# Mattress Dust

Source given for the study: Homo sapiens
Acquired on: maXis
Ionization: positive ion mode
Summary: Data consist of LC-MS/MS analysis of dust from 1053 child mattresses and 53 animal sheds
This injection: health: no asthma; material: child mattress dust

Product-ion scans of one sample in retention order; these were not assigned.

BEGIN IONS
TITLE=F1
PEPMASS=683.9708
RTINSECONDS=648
551.307 15
421.241 22
377.211 49
371.228 15
333.186 24
314.238 22
289.161 21
287.141 19
232.128 26
221.137 61
210.115 25
188.101 49
178.113 16
177.111 58
166.088 44
146.091 17
144.076 53
133.086 100
END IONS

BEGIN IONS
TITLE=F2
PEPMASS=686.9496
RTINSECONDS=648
686.949 100
421.241 4
333.182 5
232.126 3
221.135 6
188.101 5
177.113 6
166.089 5
144.075 3
133.086 4
END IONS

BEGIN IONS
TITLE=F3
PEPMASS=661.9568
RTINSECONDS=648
543.389 21
485.344 16
421.237 15
377.214 35
375.199 16
341.334 15
333.189 25
331.178 23
314.246 14
289.161 14
253.294 16
232.127 14
221.135 26
210.113 21
188.100 31
177.111 87
175.098 16
166.089 58
155.098 21
144.077 73
133.087 100
124.082 17
117.093 20
111.119 13
102.067 14
END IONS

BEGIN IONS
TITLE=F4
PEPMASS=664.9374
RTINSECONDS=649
664.935 100
471.331 2
422.239 2
421.241 2
377.213 3
375.196 3
333.184 6
232.130 2
222.131 2
221.138 3
188.100 6
178.109 2
177.110 6
166.088 5
144.077 9
133.087 8
END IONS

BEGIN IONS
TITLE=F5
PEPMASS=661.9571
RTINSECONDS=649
659.460 15
611.324 12
595.343 13
569.319 17
471.331 13
463.248 12
443.303 12
435.217 14
421.236 21
377.215 40
333.184 45
283.170 12
265.164 12
232.131 20
221.136 33
210.112 17
188.100 51
178.118 18
177.111 79
166.088 49
144.075 73
133.087 100
131.071 20
124.080 18
102.069 13
END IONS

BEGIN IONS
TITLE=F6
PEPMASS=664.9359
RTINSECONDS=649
664.936 100
657.367 2
499.363 2
378.215 3
333.188 3
221.138 5
210.112 2
188.099 2
177.111 7
166.087 4
144.075 12
133.086 9
END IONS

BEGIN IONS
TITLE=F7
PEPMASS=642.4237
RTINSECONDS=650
642.421 100
639.371 3
501.338 2
421.234 2
333.180 2
283.258 3
265.163 2
232.122 2
210.115 3
188.101 5
177.111 6
166.089 5
144.074 9
133.085 6
END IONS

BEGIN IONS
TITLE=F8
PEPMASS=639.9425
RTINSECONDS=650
614.344 15
613.339 15
595.316 16
507.270 17
499.360 21
486.345 16
471.337 22
457.292 16
427.296 15
421.243 36
378.215 18
377.208 25
314.243 23
283.263 34
265.162 19
232.125 14
221.139 36
199.125 15
188.101 40
177.112 84
175.097 17
166.090 58
155.099 15
146.093 18
144.078 64
133.087 100
117.091 22
97.103 18
END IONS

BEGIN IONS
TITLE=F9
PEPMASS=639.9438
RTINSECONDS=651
613.333 19
529.367 13
457.309 13
421.239 12
419.223 13
378.217 13
377.212 28
333.187 37
305.159 13
283.262 36
265.158 14
221.136 40
210.116 15
199.094 11
188.102 40
177.112 65
166.089 45
155.098 19
144.077 72
134.087 16
133.086 100
125.130 11
124.082 11
117.090 13
102.069 12
END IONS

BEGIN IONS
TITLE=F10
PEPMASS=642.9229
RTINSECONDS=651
642.925 100
513.371 2
463.257 2
421.237 3
419.222 2
377.216 3
333.184 2
289.160 4
283.261 2
221.136 3
188.099 5
177.110 6
166.089 3
144.075 7
133.085 5
END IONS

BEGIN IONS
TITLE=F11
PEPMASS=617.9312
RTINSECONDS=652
615.437 38
614.341 12
465.265 16
455.336 14
441.320 12
421.238 35
419.229 15
377.213 22
375.197 16
333.188 44
287.140 12
232.126 15
221.133 15
210.119 16
188.102 23
177.110 95
166.089 86
155.099 13
144.076 74
133.086 100
122.064 16
END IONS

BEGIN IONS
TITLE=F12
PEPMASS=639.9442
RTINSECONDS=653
485.330 19
465.270 20
422.240 17
421.236 34
377.212 48
375.186 22
333.184 30
283.262 37
210.114 19
188.104 21
177.111 46
166.087 50
144.076 100
133.085 29
END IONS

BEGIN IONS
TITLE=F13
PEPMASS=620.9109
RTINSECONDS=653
620.911 100
619.398 2
613.341 2
551.301 1
543.380 2
457.314 2
377.214 4
375.192 2
334.194 1
289.160 1
210.116 2
199.091 2
188.101 2
178.113 1
177.112 7
166.088 3
144.076 7
133.086 2
END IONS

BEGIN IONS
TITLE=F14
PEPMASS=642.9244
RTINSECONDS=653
642.922 100
377.223 7
284.258 5
283.263 7
144.071 6
END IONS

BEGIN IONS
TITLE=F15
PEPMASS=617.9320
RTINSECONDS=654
615.427 24
614.342 24
613.336 26
557.394 16
527.379 18
515.350 23
507.276 16
501.344 16
465.262 16
463.256 25
443.299 16
429.272 16
427.292 16
421.242 17
377.218 50
375.196 23
333.188 38
289.161 20
221.137 29
188.102 29
177.110 81
166.089 77
144.075 94
135.099 16
133.087 100
124.080 16
102.066 30
END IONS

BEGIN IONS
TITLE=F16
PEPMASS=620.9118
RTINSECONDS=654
620.913 100
613.336 4
377.211 3
333.182 3
177.112 8
166.089 6
144.076 5
133.086 4
END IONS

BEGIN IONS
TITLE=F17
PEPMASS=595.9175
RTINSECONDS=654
569.315 19
527.374 15
525.290 21
507.268 19
457.304 16
421.243 29
377.212 55
333.185 32
309.179 19
305.156 19
265.159 21
221.137 20
210.118 18
188.103 34
177.111 80
166.088 53
155.096 17
146.093 20
144.077 52
134.088 21
133.085 100
124.081 16
117.093 16
111.115 20
102.072 15
END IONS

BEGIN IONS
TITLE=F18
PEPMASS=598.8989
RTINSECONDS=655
598.899 100
569.304 2
525.284 2
463.245 3
421.244 4
419.219 3
378.223 2
377.214 5
333.187 3
210.119 2
188.104 4
178.108 3
177.111 6
166.091 7
144.078 8
133.087 9
END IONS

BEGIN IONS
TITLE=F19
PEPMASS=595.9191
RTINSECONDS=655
570.324 22
569.314 28
499.360 17
487.315 16
463.249 16
455.337 20
421.239 31
419.221 19
378.222 20
377.210 36
333.185 27
221.137 27
210.122 18
178.114 16
177.111 92
175.098 24
166.090 62
155.100 27
144.076 59
134.092 17
133.085 100
131.069 16
124.079 17
117.091 16
END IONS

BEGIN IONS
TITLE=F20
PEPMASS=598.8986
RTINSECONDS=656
598.899 100
569.306 4
422.242 5
378.215 4
377.210 6
221.138 4
210.112 4
189.051 4
188.098 5
144.078 11
133.085 7
117.093 4
END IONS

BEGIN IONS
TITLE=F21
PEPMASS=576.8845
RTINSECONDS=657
576.884 100
569.316 4
377.212 5
333.189 4
188.103 3
177.111 6
166.090 4
144.073 9
133.084 6
END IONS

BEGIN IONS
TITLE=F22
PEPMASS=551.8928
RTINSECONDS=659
525.284 26
481.253 23
471.335 17
443.300 22
435.222 17
427.299 21
421.238 22
377.214 36
334.191 16
333.186 30
289.159 16
221.140 26
210.107 20
199.123 18
188.103 21
177.111 41
166.086 25
155.098 20
144.077 47
133.087 100
END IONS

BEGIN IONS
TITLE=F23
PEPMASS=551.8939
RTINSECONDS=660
526.281 37
525.289 26
427.294 34
421.241 49
377.215 100
222.140 24
221.138 37
188.100 51
177.113 69
166.089 60
155.099 25
144.077 66
133.086 94
END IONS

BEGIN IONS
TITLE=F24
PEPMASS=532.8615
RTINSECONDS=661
532.860 100
481.262 6
377.218 9
188.098 7
177.111 8
166.087 10
144.077 10
133.087 8
END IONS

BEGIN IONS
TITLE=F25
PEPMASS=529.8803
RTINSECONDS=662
499.348 26
481.266 41
457.306 35
437.223 38
421.241 43
377.215 55
375.186 30
333.183 42
289.163 26
287.150 27
199.093 32
188.103 28
177.112 75
166.089 39
144.078 97
133.085 100
122.066 43
END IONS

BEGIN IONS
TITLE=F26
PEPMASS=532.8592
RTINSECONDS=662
532.857 100
525.284 6
471.330 5
422.243 7
377.217 7
333.190 11
177.112 7
144.076 8
END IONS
